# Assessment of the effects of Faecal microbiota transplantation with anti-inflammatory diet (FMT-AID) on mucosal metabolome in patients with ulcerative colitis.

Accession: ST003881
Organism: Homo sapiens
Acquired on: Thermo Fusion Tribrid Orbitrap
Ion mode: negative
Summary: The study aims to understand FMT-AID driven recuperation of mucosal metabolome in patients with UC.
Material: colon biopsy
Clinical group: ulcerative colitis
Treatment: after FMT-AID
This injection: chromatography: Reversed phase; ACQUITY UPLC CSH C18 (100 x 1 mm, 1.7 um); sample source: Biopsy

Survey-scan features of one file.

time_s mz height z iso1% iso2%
626 301.218 2.0e5 - - -
626 429.175 7.8e4 1 20 -
626 319.218 6.4e4 - - -
626 402.152 4.0e4 - - -
626 341.270 1.9e4 - - -
628 397.237 6.5e4 1 24 -
628 355.205 6.2e4 - - -
628 566.252 4.7e4 - - -
628 419.154 4.6e4 - - -
628 131.916 1.2e4 - - -
630 311.223 2.4e5 1 18 -
630 567.382 1.3e5 1 40 -
630 743.415 6.3e4 1 44 -
630 458.178 2.1e4 - - -
630 447.136 1.9e4 - - -
630 478.287 1.6e4 - - -
630 294.184 1.2e4 - - -
631 424.248 1.5e5 - - -
631 243.197 1.3e5 - - -
631 714.510 1.3e5 1 45 -
631 355.323 1.1e5 1 19 -
631 283.228 8.0e4 - - -
631 481.355 2.4e4 - - -
631 142.051 1.4e4 - - -
631 179.035 1.2e4 - - -
633 748.531 2.5e5 1 47 -
633 746.515 2.0e5 1 47 -
633 716.526 1.6e5 1 41 12
633 502.295 1.4e5 1 31 -
633 323.172 1.1e5 - - -
633 562.317 8.1e4 - - -
633 89.174 6.7e4 - - -
633 653.346 6.5e4 - - -
633 749.583 6.4e4 - - -
633 383.318 5.8e4 1 27 -
633 540.332 5.2e4 - - -
633 586.317 5.1e4 - - -
633 315.197 5.1e4 - - -
633 792.534 5.0e4 1 51 32
633 724.531 4.6e4 1 47 -
633 772.531 4.4e4 - - -
633 582.512 4.3e4 1 42 -
633 518.252 4.0e4 - - -
633 89.174 2.9e4 - - -
633 89.285 2.8e4 - - -
633 766.541 2.6e4 1 48 -
633 788.527 2.5e4 - - -
633 816.579 2.1e4 - - -
633 760.561 2.1e4 - - -
633 816.535 1.7e4 - - -
633 310.932 1.5e4 - - -
633 534.394 1.5e4 - - -
633 700.531 1.5e4 - - -
633 572.473 1.5e4 - - -
633 353.307 1.3e4 - - -
635 720.500 1.6e5 1 44 -
635 285.244 9.2e4 1 22 -
635 372.313 6.2e4 - - -
635 365.232 5.8e4 - - -
635 659.516 3.2e4 - - -
635 267.172 1.6e4 - - -
635 802.607 1.2e4 - - -
637 427.263 1.0e5 - - -
637 389.232 7.0e4 - - -
637 416.339 6.8e4 - - -
637 745.553 6.4e4 1 49 -
637 116.930 3.4e4 - - -
637 328.904 2.3e4 - - -
637 112.987 2.0e4 - - -
637 791.566 1.5e4 - - -
637 762.568 1.5e4 - - -
637 384.936 1.4e4 - - -
638 445.329 3.6e4 - - -
638 100.935 1.8e4 - - -
640 305.177 2.1e5 1 17 -
640 532.304 8.1e4 - - -
640 418.311 7.7e4 1 27 29
640 373.237 6.0e4 - - -
640 564.242 3.1e4 - - -
640 264.837 3.0e4 - - -
640 311.180 2.0e4 - - -
640 339.174 1.8e4 - - -
642 333.185 9.2e4 - - -
642 323.221 8.9e4 - - -
642 405.175 7.7e4 - - -
642 428.339 5.8e4 - - -
642 585.486 5.6e4 1 33 -
642 496.343 5.2e4 - - -
642 608.528 4.5e4 - - -
642 421.228 4.4e4 1 27 -
642 451.284 3.5e4 - - -
642 321.221 3.1e4 - - -
642 325.173 2.7e4 - - -
642 644.413 2.6e4 - - -
642 325.196 2.5e4 - - -
642 359.035 2.4e4 - - -
642 367.232 1.7e4 - - -
642 778.732 1.6e4 - - -
642 257.140 1.4e4 - - -
642 369.214 1.4e4 - - -
642 378.277 1.4e4 - - -
642 277.123 1.4e4 - - -
642 100.936 1.1e4 - - -
644 301.239 1.6e5 1 18 -
644 447.334 1.1e5 1 24 -
644 558.467 8.9e4 1 34 32
644 239.060 7.4e4 - - -
644 257.213 7.4e4 - - -
644 442.168 6.6e4 - - -
644 592.267 6.3e4 - - -
644 594.397 4.9e4 1 37 -
644 277.145 4.9e4 - - -
644 654.442 4.2e4 1 55 -
644 511.475 4.0e4 - - -
644 125.070 3.5e4 - - -
644 287.223 3.2e4 - - -
644 258.078 3.2e4 - - -
644 391.209 2.9e4 - - -
644 353.165 2.8e4 - - -
644 351.255 2.8e4 - - -
644 558.239 2.8e4 - - -
644 501.305 2.7e4 - - -
644 491.360 2.2e4 - - -
644 400.157 2.2e4 - - -
644 385.192 2.0e4 - - -
644 435.289 2.0e4 - - -
644 375.240 2.0e4 - - -
644 166.015 1.6e4 - - -
644 613.400 1.5e4 - - -
645 526.316 1.6e5 1 26 -
645 600.205 1.0e5 1 30 -
645 500.262 7.9e4 1 49 -
645 403.165 7.5e4 1 17 38
645 244.062 4.9e4 - - -
645 494.327 4.3e4 - - -
645 500.252 4.3e4 - - -
645 636.254 4.2e4 - - -
645 429.175 3.1e4 - - -
645 570.467 2.5e4 - - -
645 557.459 2.2e4 - - -
645 311.259 1.4e4 - - -
645 99.009 1.3e4 - - -
647 580.496 1.5e5 1 37 -
647 436.344 1.3e5 - - -
647 438.264 1.2e5 - - -
647 243.197 1.1e5 - - -
647 313.239 1.1e5 - - -
647 397.237 4.5e4 - - -
647 351.187 3.3e4 - - -
647 384.162 2.8e4 - - -
647 367.286 1.7e4 - - -
647 609.559 1.7e4 - - -
647 562.390 1.4e4 - - -
647 241.145 1.3e4 - - -
647 597.486 1.3e4 - - -
649 299.224 2.4e5 1 18 -
649 333.221 1.7e5 1 19 31
649 747.401 1.3e5 - - -
649 365.232 4.7e4 - - -
649 612.332 4.2e4 1 35 -
649 656.320 3.8e4 - - -
649 488.280 3.3e4 - - -
649 552.501 2.4e4 - - -
649 325.197 2.3e4 - - -
649 564.404 2.2e4 - - -
649 578.303 2.2e4 - - -
649 353.184 2.1e4 - - -
649 284.224 1.7e4 - - -
649 666.442 1.6e4 - - -
649 403.307 1.5e4 - - -
649 369.302 1.5e4 - - -
650 632.320 8.3e4 - - -
650 709.409 7.0e4 - - -
650 554.384 6.7e4 1 34 -
650 554.303 5.4e4 - - -
650 504.311 2.5e4 - - -
652 367.247 2.1e5 1 17 -
652 544.267 8.3e4 1 22 -
652 528.275 7.2e4 - - -
652 335.236 4.4e4 - - -
652 576.204 2.9e4 - - -
652 435.235 2.6e4 - - -
652 382.183 2.4e4 - - -
652 727.419 1.6e4 - - -
652 481.354 1.3e4 - - -
654 594.283 9.7e4 1 36 -
654 635.481 4.0e4 - - -
654 250.145 1.5e4 - - -
656 552.332 1.3e5 1 26 -
656 383.190 4.7e4 - - -
656 788.526 1.3e4 - - -
657 828.578 2.2e5 1 49 -
657 490.331 2.2e5 1 25 -
657 528.311 2.0e5 1 30 -
657 283.265 1.7e5 1 17 -
657 464.279 1.7e5 1 24 -
657 762.510 1.6e5 1 47 -
657 570.283 1.3e5 - - -
657 719.536 8.2e4 1 43 -
657 617.418 7.8e4 1 37 -
